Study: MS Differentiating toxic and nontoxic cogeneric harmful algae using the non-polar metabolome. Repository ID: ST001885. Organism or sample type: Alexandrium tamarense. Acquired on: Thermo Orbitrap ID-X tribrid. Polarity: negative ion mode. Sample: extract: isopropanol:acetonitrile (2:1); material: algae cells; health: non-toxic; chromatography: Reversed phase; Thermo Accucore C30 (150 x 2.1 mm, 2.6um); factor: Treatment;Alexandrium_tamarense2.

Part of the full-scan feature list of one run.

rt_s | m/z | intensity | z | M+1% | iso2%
137 | 655.478 | 3.3e5 | 1 | 38 | -
137 | 399.348 | 2.1e5 | - | - | -
137 | 437.328 | 1.5e5 | - | - | -
138 | 729.491 | 5.4e5 | - | - | -
138 | 596.380 | 3.2e5 | - | - | -
138 | 751.443 | 2.9e5 | - | - | -
138 | 753.459 | 2.6e5 | - | - | -
138 | 799.464 | 2.3e5 | - | - | -
138 | 899.412 | 2.0e5 | - | - | -
138 | 325.275 | 1.9e5 | - | - | -
138 | 672.388 | 1.8e5 | - | - | -
138 | 311.259 | 1.8e5 | - | - | -
138 | 285.244 | 1.8e5 | - | - | -
138 | 738.524 | 1.3e5 | - | - | -
138 | 343.285 | 7.3e5 | 1 | 24 | -
138 | 449.364 | 6.6e5 | - | - | -
138 | 667.479 | 4.3e5 | - | - | -
138 | 524.360 | 4.1e5 | - | - | -
138 | 791.397 | 2.8e5 | - | - | -
138 | 593.346 | 2.8e5 | - | - | -
138 | 503.352 | 2.7e5 | - | - | -
138 | 1025.489 | 2.4e5 | 1 | 62 | -
138 | 897.533 | 2.0e5 | 1 | 75 | -
138 | 502.376 | 1.9e5 | - | - | -
138 | 755.568 | 1.7e5 | - | - | -
138 | 897.445 | 1.6e5 | - | - | -
138 | 537.345 | 1.6e5 | - | - | -
138 | 569.348 | 1.5e5 | - | - | -
138 | 811.594 | 1.4e5 | - | - | -
138 | 698.529 | 1.4e5 | - | - | -
138 | 741.552 | 1.3e5 | - | - | -
138 | 598.476 | 1.2e5 | - | - | -
138 | 431.294 | 1.2e5 | - | - | -
139 | 643.421 | 5.5e5 | 1 | 33 | -
139 | 989.548 | 4.0e5 | 1 | 39 | -
139 | 447.297 | 3.8e5 | - | - | -
139 | 741.354 | 3.0e5 | - | - | -
139 | 627.484 | 2.5e5 | - | - | -
139 | 893.494 | 2.5e5 | - | - | -
139 | 531.383 | 2.4e5 | - | - | -
